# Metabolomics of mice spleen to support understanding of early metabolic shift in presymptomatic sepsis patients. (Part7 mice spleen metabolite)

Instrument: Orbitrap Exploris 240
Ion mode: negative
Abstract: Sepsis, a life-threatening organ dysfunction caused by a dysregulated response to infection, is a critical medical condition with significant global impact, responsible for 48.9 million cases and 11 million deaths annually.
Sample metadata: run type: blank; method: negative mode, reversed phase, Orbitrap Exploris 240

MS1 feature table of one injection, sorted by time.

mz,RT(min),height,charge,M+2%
257.857,5.78,2.8e4,-,-
342.824,5.78,2.8e4,-,-
177.845,5.78,2.5e4,-,-
145.923,5.78,2.5e4,-,-
145.925,5.78,2.4e4,-,-
261.851,5.78,2.4e4,-,-
226.900,5.79,6.4e4,-,-
157.863,5.79,4.2e4,-,-
145.881,5.79,4.1e4,-,-
115.921,5.79,3.9e4,-,-
273.827,5.79,2.3e4,-,-
199.851,5.79,2.1e4,-,-
159.887,5.81,2.7e4,-,-
308.865,5.83,7.5e4,-,-
227.879,5.83,3.4e4,-,-
365.884,5.83,2.7e4,-,-
483.793,5.83,2.2e4,-,-
613.717,5.83,2.1e4,-,-
667.704,5.84,2.3e4,-,-
509.798,5.85,2.6e4,-,-
500.784,5.86,3.1e4,-,-
179.842,5.86,2.9e4,-,-
134.895,5.86,2.8e4,-,-
227.901,5.87,3.0e4,-,-
455.787,5.89,3.9e4,-,-
210.879,5.89,3.7e4,-,-
220.909,5.89,3.4e4,-,-
451.791,5.89,2.2e4,-,-
223.840,5.91,4.0e4,-,-
255.822,5.93,8.0e4,-,-
191.932,5.94,2.9e4,-,-
280.869,5.94,2.5e4,-,-
194.924,5.96,2.5e4,-,-
332.796,5.96,2.2e4,-,-
275.880,5.98,6.4e4,-,-
111.020,5.98,2.6e4,-,-
267.848,5.99,5.5e4,-,-
408.789,6.00,3.3e4,-,-
124.886,6.00,2.4e4,-,-
159.878,6.01,2.5e4,-,-
312.851,6.01,2.4e4,-,-
421.797,6.01,2.2e4,-,-
599.717,6.03,2.6e4,-,-
159.860,6.03,2.4e4,-,-
161.885,6.03,2.2e4,-,-
277.877,6.04,2.7e4,-,-
252.830,6.05,3.2e4,-,-
171.879,6.07,4.8e4,-,-
420.789,6.07,2.6e4,-,-
620.765,6.07,2.6e4,-,-
455.758,6.07,2.4e4,-,-
124.891,6.08,2.9e4,-,-
128.871,6.08,2.7e4,-,-
679.705,6.08,2.6e4,-,-
99.926,6.08,2.5e4,-,-
228.897,6.08,2.5e4,-,-
145.923,6.08,2.1e4,-,-
171.012,6.10,6.7e4,-,-
168.875,6.11,2.6e4,-,-
184.878,6.12,2.2e4,-,-
201.124,6.13,3.3e4,-,-
156.103,6.13,2.1e4,-,-
346.047,6.13,2.1e4,-,-
110.976,6.15,2.2e4,-,-
265.877,6.16,4.0e4,-,-
178.865,6.16,2.6e4,-,-
217.851,6.16,2.3e4,-,-
320.796,6.16,2.1e4,-,-
199.887,6.18,5.1e4,-,-
214.880,6.18,3.8e4,-,-
238.858,6.19,9.3e4,-,-
145.051,6.19,2.8e4,-,-
166.833,6.19,2.4e4,-,-
174.829,6.20,5.1e4,-,-
243.033,6.20,3.6e4,-,-
191.855,6.20,3.0e4,-,-
306.773,6.21,2.1e4,-,-
261.864,6.22,2.5e4,-,-
224.909,6.22,2.5e4,-,-
248.850,6.22,2.3e4,-,-
141.868,6.23,5.8e4,-,-
143.865,6.23,4.2e4,-,-
212.864,6.23,2.1e4,-,-
176.906,6.23,2.1e4,-,-
185.884,6.24,4.5e4,-,-
220.845,6.24,2.9e4,-,-
466.747,6.24,2.4e4,-,-
244.849,6.25,2.1e4,-,-
218.868,6.26,3.8e4,-,-
128.035,6.26,2.1e4,-,-
173.876,6.28,3.5e4,-,-
269.838,6.28,3.0e4,-,-
247.885,6.28,3.0e4,-,-
275.918,6.28,2.3e4,-,-
98.939,6.28,2.2e4,-,-
175.960,6.29,2.4e4,-,-
88.933,6.29,2.3e4,-,-
556.764,6.29,2.1e4,-,-
525.808,6.30,2.6e4,-,-
451.791,6.30,2.3e4,-,-
129.056,6.31,2.6e4,-,-
164.895,6.31,2.3e4,-,-
121.905,6.32,2.6e4,-,-
197.852,6.32,2.2e4,-,-
195.855,6.33,3.3e4,-,-
165.019,6.35,8.3e4,-,-
218.817,6.35,3.9e4,-,-
220.814,6.35,3.2e4,-,-
211.831,6.35,2.7e4,-,-
208.977,6.35,2.2e4,-,-
265.851,6.36,7.5e4,-,-
121.029,6.36,3.6e4,-,-
318.798,6.37,6.2e4,-,-
158.847,6.37,3.7e4,-,-
450.052,6.37,2.5e4,-,-
437.814,6.37,2.3e4,-,-
134.875,6.38,3.9e4,-,-
176.979,6.38,3.3e4,-,-
134.914,6.38,2.2e4,-,-
278.829,6.39,2.6e4,-,-
181.853,6.39,2.2e4,-,-
271.835,6.40,3.6e4,-,-
200.851,6.40,2.8e4,-,-
232.840,6.40,2.5e4,-,-
145.923,6.40,2.4e4,-,-
275.824,6.40,2.1e4,-,-
124.886,6.42,2.2e4,-,-
180.862,6.43,2.8e4,-,-
136.984,6.44,4.0e4,-,-
456.788,6.44,2.3e4,-,-
552.724,6.45,2.4e4,-,-
237.855,6.45,2.3e4,-,-
556.720,6.46,4.5e4,-,-
121.913,6.46,2.2e4,-,-
280.825,6.46,2.2e4,-,-
213.964,6.47,9.0e4,-,-
274.960,6.47,3.2e4,-,-
159.878,6.47,2.9e4,-,-
280.004,6.47,2.8e4,-,-
512.794,6.47,2.8e4,-,-
608.735,6.47,2.2e4,-,-
181.907,6.47,2.1e4,-,-
136.906,6.47,2.1e4,-,-
269.975,6.48,6.5e4,-,-
340.836,6.48,3.5e4,-,-
305.952,6.48,3.3e4,-,-
271.972,6.48,2.6e4,-,-
147.939,6.50,3.0e4,-,-
273.882,6.50,2.8e4,-,-
472.761,6.50,2.4e4,-,-
246.852,6.50,2.1e4,-,-
271.166,6.51,4.8e4,-,-
257.049,6.52,6.5e4,-,-
174.865,6.53,4.5e4,-,-
667.704,6.55,2.7e4,-,-
212.921,6.55,2.5e4,-,-
285.853,6.56,6.0e4,-,-
209.923,6.56,3.6e4,-,-
217.871,6.56,2.9e4,-,-
184.878,6.56,2.6e4,-,-
174.926,6.56,2.5e4,-,-
244.884,6.56,2.5e4,-,-
292.883,6.56,2.4e4,-,-
199.851,6.56,2.4e4,-,-
275.918,6.56,2.1e4,-,-
242.852,6.58,5.7e4,-,-
220.845,6.58,2.1e4,-,-
303.926,6.59,4.3e4,-,-
102.933,6.60,5.0e4,-,-
293.897,6.60,2.4e4,-,-
185.875,6.61,8.1e4,1,-
203.844,6.61,4.1e4,-,-
186.853,6.61,3.5e4,-,-
212.911,6.61,2.3e4,-,-
179.842,6.61,2.2e4,-,-
197.852,6.61,2.2e4,-,-
191.860,6.62,5.6e4,-,-
269.877,6.62,4.7e4,-,-
394.903,6.62,3.7e4,-,-
216.870,6.62,3.5e4,-,-
146.935,6.62,3.4e4,-,-
271.874,6.62,3.3e4,-,-
165.894,6.62,2.5e4,-,-
313.955,6.62,2.3e4,-,-
529.803,6.62,2.2e4,-,-
252.881,6.63,2.5e4,-,-
558.717,6.63,2.5e4,-,-
306.772,6.63,2.3e4,-,-
324.881,6.63,2.1e4,-,-
480.794,6.65,2.2e4,-,-
212.864,6.66,2.7e4,-,-
230.874,6.66,2.3e4,-,-
159.066,6.67,4.4e4,-,-
394.817,6.67,3.6e4,-,-
525.808,6.67,2.9e4,-,-
451.791,6.67,2.2e4,-,-
608.736,6.68,2.3e4,-,-
358.841,6.68,2.2e4,-,-
477.778,6.70,2.6e4,-,-
277.877,6.70,2.2e4,-,-
464.803,6.70,2.2e4,-,-
231.879,6.71,2.2e4,-,-
509.798,6.71,2.1e4,-,-
403.849,6.71,2.1e4,-,-
261.900,6.72,3.1e4,-,-
190.888,6.72,2.6e4,-,-
175.942,6.72,2.4e4,-,-
121.913,6.72,2.2e4,-,-
324.846,6.72,2.1e4,-,-
263.853,6.74,2.3e4,-,-
121.029,6.75,7.8e4,-,-
207.012,6.76,6.6e4,-,-
165.894,6.76,2.1e4,-,-
193.839,6.77,4.7e4,-,-
168.989,6.78,2.3e4,-,-
102.933,6.79,5.5e4,-,-
126.874,6.79,4.2e4,-,-
281.863,6.79,2.8e4,-,-
195.837,6.79,2.7e4,-,-
273.881,6.79,2.4e4,-,-
619.766,6.79,2.4e4,-,-
146.884,6.79,2.3e4,-,-
275.824,6.79,2.3e4,-,-
184.856,6.80,4.5e4,-,-
294.841,6.80,2.9e4,-,-
203.074,6.80,2.4e4,-,-
220.908,6.80,2.3e4,-,-
390.907,6.80,2.2e4,-,-
190.923,6.80,2.1e4,-,-
111.020,6.80,2.1e4,-,-
93.909,6.82,3.1e4,-,-
299.825,6.82,2.9e4,-,-
222.902,6.82,2.5e4,-,-
247.877,6.82,2.5e4,-,-
271.065,6.83,7.8e4,-,-
154.974,6.83,4.1e4,-,-
205.883,6.83,3.9e4,-,-
519.778,6.83,2.7e4,-,-
237.855,6.83,2.5e4,-,-
367.013,6.84,6.3e4,-,-
331.036,6.84,5.9e4,-,-
377.042,6.84,4.7e4,-,-
146.935,6.84,3.5e4,-,-
204.974,6.84,2.8e4,-,-
160.976,6.84,2.5e4,-,-
336.846,6.84,2.1e4,-,-
236.979,6.85,8.6e4,-,-
210.867,6.85,7.2e4,-,-
143.935,6.85,6.7e4,-,-
611.717,6.85,3.3e4,-,-
214.926,6.85,3.2e4,-,-
538.746,6.85,2.2e4,-,-
105.017,6.85,2.1e4,-,-
297.827,6.87,7.8e4,-,-
176.906,6.87,2.6e4,-,-
301.914,6.87,2.5e4,-,-
446.832,6.87,2.3e4,-,-
124.886,6.87,2.2e4,-,-
305.861,6.88,3.4e4,-,-
126.905,6.88,2.5e4,-,-
270.971,6.90,6.4e4,-,-
243.135,6.90,6.2e4,-,-
357.128,6.90,4.8e4,-,-
191.843,6.90,4.0e4,-,-
222.985,6.90,3.3e4,-,-
619.767,6.90,2.5e4,-,-
232.840,6.90,2.1e4,-,-
321.841,6.90,2.1e4,-,-
327.831,6.92,4.0e4,-,-
195.904,6.92,3.7e4,-,-
157.881,6.92,2.1e4,-,-
193.857,6.93,5.9e4,-,-
219.951,6.93,5.4e4,-,-
690.694,6.93,2.6e4,-,-
130.875,6.94,4.8e4,-,-
206.855,6.94,4.8e4,-,-
187.842,6.94,4.0e4,-,-
224.909,6.94,3.7e4,-,-
131.071,6.94,3.5e4,-,-
134.914,6.94,2.6e4,-,-
87.009,6.94,2.5e4,-,-
179.981,6.94,2.4e4,-,-
181.853,6.94,2.2e4,-,-
146.961,6.95,9.0e4,-,-
256.867,6.95,4.3e4,-,-
333.178,6.95,2.7e4,-,-
532.789,6.95,2.6e4,-,-
758.681,6.95,2.4e4,-,-
604.793,6.95,2.1e4,-,-
679.705,6.96,3.0e4,-,-
330.827,6.96,2.8e4,-,-
171.947,6.96,2.3e4,-,-
514.894,6.96,2.1e4,-,-
310.857,6.97,5.3e4,-,-
524.775,6.97,4.3e4,-,-
175.961,6.97,2.7e4,-,-
365.885,6.97,2.3e4,-,-
346.863,6.97,2.3e4,-,-
526.774,6.97,2.3e4,-,-
209.919,6.98,3.0e4,-,-
341.804,6.98,2.4e4,-,-
488.778,6.99,2.5e4,-,-
244.849,6.99,2.1e4,-,-
171.066,7.00,6.7e4,-,-
199.043,7.00,5.8e4,-,-
102.957,7.00,4.0e4,-,-
500.785,7.00,2.2e4,-,-
505.801,7.02,3.1e4,-,-
161.894,7.03,4.3e4,-,-
130.984,7.03,3.7e4,-,-
103.977,7.03,2.3e4,-,-
591.762,7.04,2.5e4,-,-
227.887,7.04,2.1e4,-,-
281.903,7.05,4.1e4,-,-
241.054,7.05,2.6e4,-,-
480.812,7.05,2.2e4,-,-
324.007,7.06,6.3e4,-,-
313.978,7.06,4.5e4,-,-
279.866,7.06,3.8e4,-,-
548.798,7.06,3.0e4,-,-
483.792,7.06,2.5e4,-,-
355.849,7.06,2.3e4,-,-
305.870,7.06,2.2e4,-,-
221.954,7.07,2.1e4,-,-
182.989,7.08,8.4e4,-,-
223.901,7.08,7.8e4,-,-
285.080,7.08,6.6e4,-,-
257.906,7.08,3.0e4,-,-
87.925,7.08,2.6e4,-,-
146.943,7.08,2.4e4,-,-
199.851,7.08,2.1e4,-,-
230.986,7.09,9.0e4,-,-
222.902,7.09,2.8e4,-,-
106.944,7.09,2.7e4,-,-
174.926,7.09,2.3e4,-,-
227.092,7.11,4.6e4,-,-
200.859,7.11,2.6e4,-,-
198.936,7.11,2.6e4,-,-
176.875,7.11,2.4e4,-,-
522.777,7.11,2.3e4,-,-
261.134,7.12,8.2e4,-,-
209.923,7.12,3.8e4,-,-
178.904,7.12,3.5e4,-,-
203.844,7.12,2.5e4,-,-
489.826,7.12,2.4e4,-,-
544.819,7.12,2.3e4,-,-
472.761,7.12,2.2e4,-,-
495.791,7.12,2.2e4,-,-
690.750,7.12,2.1e4,-,-
245.887,7.13,7.7e4,-,-
608.735,7.13,3.3e4,-,-
466.748,7.13,2.6e4,-,-
88.933,7.13,2.3e4,-,-
336.846,7.13,2.2e4,-,-
151.884,7.14,6.7e4,-,-
394.904,7.14,4.5e4,-,-
573.789,7.14,2.3e4,-,-
174.951,7.14,2.3e4,-,-
176.910,7.14,2.2e4,-,-
261.864,7.15,2.7e4,-,-
174.908,7.15,2.5e4,-,-
324.908,7.15,2.2e4,-,-
530.792,7.16,4.1e4,-,-
213.015,7.16,3.1e4,-,-
237.873,7.16,2.8e4,-,-
190.888,7.16,2.5e4,-,-
417.851,7.16,2.4e4,-,-
347.841,7.16,2.4e4,-,-
402.851,7.16,2.2e4,-,-
455.787,7.16,2.1e4,-,-
339.807,7.17,5.8e4,-,-
606.735,7.17,2.9e4,-,-
288.936,7.17,2.3e4,-,-
161.046,7.17,2.3e4,-,-
219.950,7.18,4.7e4,-,-
216.871,7.18,2.9e4,-,-
395.894,7.18,2.6e4,-,-
252.881,7.18,2.3e4,-,-
598.779,7.19,2.7e4,-,-
147.892,7.19,2.2e4,-,-
103.977,7.20,2.7e4,-,-
532.789,7.22,2.6e4,-,-
190.923,7.22,2.2e4,-,-
94.917,7.23,2.6e4,-,-
145.927,7.23,2.5e4,-,-
305.870,7.23,2.3e4,-,-
669.749,7.23,2.2e4,-,-
294.982,7.24,4.0e4,-,-
214.926,7.24,3.1e4,-,-
508.874,7.24,2.9e4,-,-
165.894,7.24,2.9e4,-,-
386.859,7.24,2.6e4,-,-
186.853,7.24,2.3e4,-,-
274.960,7.24,2.2e4,-,-
211.098,7.25,7.4e4,-,-
102.934,7.25,5.8e4,-,-
121.029,7.25,3.4e4,-,-
302.874,7.25,2.5e4,-,-
249.032,7.26,3.7e4,-,-
235.995,7.26,2.3e4,-,-
